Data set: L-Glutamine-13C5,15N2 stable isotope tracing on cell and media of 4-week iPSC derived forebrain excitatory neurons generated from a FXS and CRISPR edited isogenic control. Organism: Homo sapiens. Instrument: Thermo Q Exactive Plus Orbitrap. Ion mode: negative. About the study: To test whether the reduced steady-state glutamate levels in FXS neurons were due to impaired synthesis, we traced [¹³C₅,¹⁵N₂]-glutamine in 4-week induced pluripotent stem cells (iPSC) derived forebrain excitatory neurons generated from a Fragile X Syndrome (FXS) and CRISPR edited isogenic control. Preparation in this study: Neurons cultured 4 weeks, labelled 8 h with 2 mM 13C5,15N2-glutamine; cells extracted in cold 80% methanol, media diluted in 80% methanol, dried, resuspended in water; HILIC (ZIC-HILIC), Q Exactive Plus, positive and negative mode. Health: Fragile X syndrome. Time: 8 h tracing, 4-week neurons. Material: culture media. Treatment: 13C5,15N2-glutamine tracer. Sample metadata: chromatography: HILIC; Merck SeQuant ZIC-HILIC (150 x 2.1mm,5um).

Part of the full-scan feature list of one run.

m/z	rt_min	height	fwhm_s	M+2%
275.165	2.01	2.3e5	10	-
123.030	2.01	2.0e5	6	-
714.510	2.01	2.0e5	18	-
299.142	2.01	2.0e5	9	-
128.932	2.01	1.9e5	37	-
286.215	2.01	1.9e5	10	-
267.233	2.01	1.8e5	11	-
259.095	2.01	1.5e5	6	-
298.047	2.01	1.5e5	13	-
276.100	2.01	1.4e5	4	-
301.129	2.01	1.2e5	9	-
233.155	2.01	4.4e5	14	-
249.186	2.01	3.1e5	10	-
311.223	2.01	2.1e5	13	-
307.192	2.01	2.0e5	9	-
643.435	2.01	1.9e5	20	-
695.466	2.01	1.5e5	13	-
565.448	2.01	1.3e5	14	-
790.524	2.03	5.7e5	18	-
195.138	2.03	4.9e5	16	-
336.328	2.03	4.6e5	12	-
671.467	2.03	4.5e5	21	-
844.572	2.03	3.8e5	24	-
225.186	2.03	2.5e5	10	-
270.216	2.03	2.2e5	7	-
380.154	2.03	2.0e5	11	-
215.093	2.03	2.0e5	9	-
211.170	2.03	1.8e5	10	-
295.228	2.03	1.7e5	14	-
325.202	2.03	1.2e5	14	-
251.111	2.03	1.1e5	7	-
267.197	2.03	1.1e5	11	-
271.228	2.03	8.4e5	11	-
241.072	2.03	2.1e5	13	-
669.451	2.03	1.5e5	18	-
291.160	2.03	1.4e5	18	-
283.229	2.03	1.3e5	10	-
565.540	2.03	1.1e5	17	-
371.066	2.03	1.1e5	18	-
283.155	2.05	6.5e5	10	-
